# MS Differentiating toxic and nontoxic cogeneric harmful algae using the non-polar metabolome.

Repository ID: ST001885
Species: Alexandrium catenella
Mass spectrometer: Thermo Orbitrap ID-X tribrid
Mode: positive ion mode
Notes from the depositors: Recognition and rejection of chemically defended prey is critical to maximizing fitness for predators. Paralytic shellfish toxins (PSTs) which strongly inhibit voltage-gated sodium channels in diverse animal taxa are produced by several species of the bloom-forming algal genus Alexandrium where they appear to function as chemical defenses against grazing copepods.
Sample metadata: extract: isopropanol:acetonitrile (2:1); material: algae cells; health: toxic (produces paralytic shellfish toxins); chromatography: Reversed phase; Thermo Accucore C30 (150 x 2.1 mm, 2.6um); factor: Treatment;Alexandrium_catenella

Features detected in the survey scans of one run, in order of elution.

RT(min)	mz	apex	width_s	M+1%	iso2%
8.83	1787.596	4.9e5	3	-	-
8.83	950.748	4.7e5	3	-	-
8.84	932.864	4.1e6	7	72	-
8.84	986.911	3.2e6	4	81	32
8.84	918.849	1.6e6	7	-	-
8.84	918.831	1.1e6	4	-	-
8.84	929.828	9.3e5	7	83	-
8.84	958.880	6.8e5	3	-	-
8.84	1744.539	4.2e5	2	-	-
8.84	1767.575	8.3e5	3	81	-
8.84	1267.078	8.0e5	3	85	-
8.84	604.537	6.5e5	3	-	-
8.85	908.807	3.3e6	6	75	20
8.86	1743.534	1.6e6	4	-	-
8.86	1717.520	1.5e6	7	-	-
8.86	919.852	1.2e6	7	-	-
8.86	859.774	1.1e6	7	-	-
8.87	603.535	2.6e6	6	-	-
8.87	917.828	2.2e6	6	-	-
8.87	1851.469	7.9e5	6	-	-
8.87	869.465	6.7e5	6	-	-
8.87	884.231	6.1e5	5	-	-
8.88	173.448	2.2e6	4	-	-
8.89	549.488	4.0e5	4	-	-
8.90	551.503	3.6e6	4	44	-
8.90	882.791	2.9e6	6	57	-
8.90	906.849	2.8e6	5	73	-
8.90	891.812	1.2e6	6	89	-
8.90	1241.063	1.1e6	7	-	-
8.91	962.853	9.1e5	3	58	-
8.91	857.887	4.1e5	5	-	-
8.92	1714.509	4.5e6	7	132	67
8.92	892.833	1.3e6	6	71	-
8.92	1173.983	8.4e5	4	-	-
8.92	954.847	6.9e5	4	-	-
8.93	880.824	1.1e6	5	-	-
8.93	923.729	8.7e5	5	-	-
8.93	1663.481	7.2e5	5	-	-
8.93	1144.947	4.6e5	5	-	-
8.94	1688.494	3.9e6	6	135	-
8.94	894.848	2.8e6	5	64	25
8.94	936.838	1.5e6	4	64	23
8.94	1120.948	1.1e6	6	89	-
8.94	949.745	6.8e5	2	51	-
8.94	906.838	6.0e5	4	-	-
8.94	897.731	3.9e5	6	-	-
8.95	908.864	1.8e6	3	78	29
8.95	1026.849	1.5e6	4	82	23
8.95	1002.848	1.1e6	4	74	-
8.95	829.726	1.0e6	5	61	-
8.95	1198.986	9.2e5	11	-	-
8.95	884.767	3.9e5	3	-	-
8.95	952.833	1.9e6	4	-	-
8.95	1170.963	1.7e6	7	87	-
8.95	922.786	1.4e6	4	-	-
8.95	822.755	1.3e6	7	-	-
8.95	848.771	1.2e6	14	-	-
8.95	1147.967	4.7e5	14	-	-
8.96	1196.979	1.6e6	17	-	-
8.96	871.716	6.5e5	5	63	-
8.96	1684.249	4.7e5	3	70	45
8.97	978.864	6.1e5	4	59	-
8.98	926.817	4.5e6	4	66	24
8.98	823.758	7.5e5	10	-	-
8.98	1175.919	5.1e5	6	89	37
8.98	1020.917	4.4e5	4	75	-
8.98	794.724	4.3e5	3	-	-
8.98	996.895	4.1e5	4	97	-
8.99	931.773	5.5e5	4	64	32
8.99	436.342	5.2e5	20	-	-
8.99	742.650	4.3e5	4	67	-
8.99	226.951	4.0e5	17	-	-
9.02	1227.005	7.6e5	4	83	40
9.03	1161.882	2.1e6	4	77	32
9.03	1241.021	5.4e5	4	93	53
9.05	990.936	4.1e5	4	81	29
9.06	1099.887	1.1e6	9	73	-
9.06	1165.010	7.2e5	9	91	33
9.06	1179.026	4.8e5	9	95	39
9.06	933.789	3.9e5	4	60	-
9.06	1094.932	3.4e6	9	81	26
9.06	1201.934	4.6e5	12	76	-
9.07	1028.864	5.7e5	4	62	-
9.08	983.804	3.9e6	5	67	23
9.08	928.833	2.8e6	5	65	21
9.08	1048.927	2.6e6	4	76	27
9.08	981.858	1.7e6	4	19	-
9.08	1197.982	1.5e6	16	-	-
9.08	923.789	8.4e5	3	22	17
9.08	986.911	8.2e5	6	76	25
9.08	894.755	8.1e5	3	61	-
9.08	994.880	5.3e5	4	87	-
9.09	1062.942	2.2e6	4	63	26
9.09	864.802	1.5e6	5	59	17
9.09	907.773	1.3e6	5	55	20
9.09	1006.880	9.7e5	4	67	17
9.09	912.838	4.9e5	4	68	-
9.10	972.896	1.2e6	5	77	27
9.10	1072.948	8.6e5	6	82	40
9.10	973.762	7.2e5	4	53	-
